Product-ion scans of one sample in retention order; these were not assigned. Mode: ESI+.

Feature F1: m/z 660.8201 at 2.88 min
mz,intensity
84.0283,10
101.0539,11
120.0645,24
126.0394,8
159.0682,9
169.1142,53
195.0929,11
197.1076,33
199.0883,12
217.1136,16
227.0788,24
228.0779,13
245.0987,16
296.1706,26
342.1434,11
344.1490,100
345.1538,18
360.1586,8
395.2249,22
425.2224,11
583.2607,8
659.2894,9

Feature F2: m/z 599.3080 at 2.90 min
mz,intensity
116.0571,39
118.0550,17
119.0684,16
120.0672,53
169.1198,37
171.0940,17
183.1475,17
184.0579,22
195.0617,19
197.1119,33
215.1245,19
217.1157,31
229.1339,18
230.0944,51
263.1207,19
279.1508,37
331.1315,20
360.1709,27
376.1942,27
473.2447,100
474.2463,59
537.2441,17

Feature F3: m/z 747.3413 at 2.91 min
mz,intensity
86.0854,17
116.0600,14
120.0697,12
136.0643,17
233.1167,100
234.1184,9
261.1115,28
262.0961,5
279.1205,10
346.1960,4
360.1740,5
372.1741,7
376.1712,75
377.1713,17
469.2268,25
470.2302,9
489.2511,4
604.2882,25
605.2900,13
632.2784,26
633.2819,14
747.3524,3

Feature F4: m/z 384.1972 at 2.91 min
mz,intensity
86.0863,17
105.0198,6
116.0627,5
120.0695,5
121.0687,6
125.0118,6
126.0810,8
131.0282,5
142.0730,5
168.0698,6
169.1238,5
170.0723,9
172.1038,5
197.1195,5
207.0973,10
215.1283,86
216.1328,13
239.1269,20
267.1222,100
268.1259,8
292.1487,5
337.1252,5

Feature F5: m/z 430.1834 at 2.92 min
mz,intensity
86.0852,19
120.0694,4
132.0901,13
155.1076,4
165.0877,4
169.1225,16
174.0483,18
183.1405,6
197.1165,14
200.0962,3
202.0415,10
205.0847,5
229.1444,100
230.1469,6
247.0962,4
271.0943,6
296.1872,11
297.1826,5
299.0953,26
313.1095,4
395.2542,9
396.2546,4

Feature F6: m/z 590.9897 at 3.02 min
mz,intensity
86.0906,21
151.0451,46
163.0451,15
183.1088,18
183.1504,11
200.1369,94
201.1411,10
219.1125,26
228.1362,15
229.1506,51
236.1391,30
264.1324,14
283.0818,10
326.2057,100
327.2124,14
343.1856,10
420.1558,9
514.9564,21
515.2808,28
515.6140,13
515.9504,29
516.9512,15

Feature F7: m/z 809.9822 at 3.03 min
mz,intensity
86.0880,4
120.0766,7
167.1154,4
183.1468,15
195.1089,9
211.1414,12
217.1323,16
245.1259,8
263.1308,4
279.1693,8
308.1961,7
311.2069,4
342.1789,8
360.1941,5
376.2231,22
391.2326,5
409.2482,4
473.2751,100
474.2780,26
475.2760,4
537.2999,5
572.3491,5

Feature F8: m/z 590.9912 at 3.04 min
mz,intensity
84.0739,23
120.0751,29
191.0835,21
200.1372,96
201.1425,31
217.0637,22
224.1403,18
229.1507,25
230.1551,24
236.1376,37
264.1301,19
265.1364,20
314.1119,20
326.2033,100
327.2212,19
371.1507,18
392.6561,18
394.1841,20
514.9448,53
515.2838,31
515.5917,23
571.3151,22

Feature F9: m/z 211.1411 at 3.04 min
mz,intensity
86.0876,19
97.0592,4
98.0543,10
117.9909,4
138.1218,10
139.1217,5
151.1023,5
154.0482,3
154.0666,4
157.0249,8
183.1469,5
209.0681,4
211.1409,100

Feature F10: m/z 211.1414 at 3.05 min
mz,intensity
86.0884,24
96.0747,4
98.0536,5
114.0765,6
120.0763,5
127.0642,4
129.0580,5
129.9284,5
134.0747,5
138.1228,4
150.1259,6
153.0448,3
153.0701,4
154.0667,6
164.1325,5
183.1443,14
194.0456,5
194.1151,4
211.1414,100

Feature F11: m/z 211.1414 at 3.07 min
mz,intensity
86.0882,15
98.0533,3
99.0503,2
110.0549,2
114.0812,2
138.1214,4
144.0300,2
146.9898,3
149.0557,1
149.9415,2
154.0796,2
158.9889,2
165.0936,2
168.1353,2
176.0540,3
182.1539,1
183.1486,7
187.0962,1
188.0740,2
188.8030,2
209.1858,3
211.1400,100

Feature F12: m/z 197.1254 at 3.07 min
mz,intensity
98.0512,6
103.0247,5
124.1085,11
141.0409,5
141.1343,12
153.0617,7
153.1323,4
154.0696,7
171.0565,4
172.9706,12
184.9151,4
190.9929,5
197.1249,100

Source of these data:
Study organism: Homo sapiens
Acquired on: maXis
Material: culture supernatant
Extract: SPE, 100% methanol elution
Medium: tryptic soy broth
Setting: aerobic
Method: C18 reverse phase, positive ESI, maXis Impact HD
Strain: Lactobacillus crispatus 125-2-CHN
Dataset: HMP cultures full set
Tags: bacteria, cultures, gut
MassIVE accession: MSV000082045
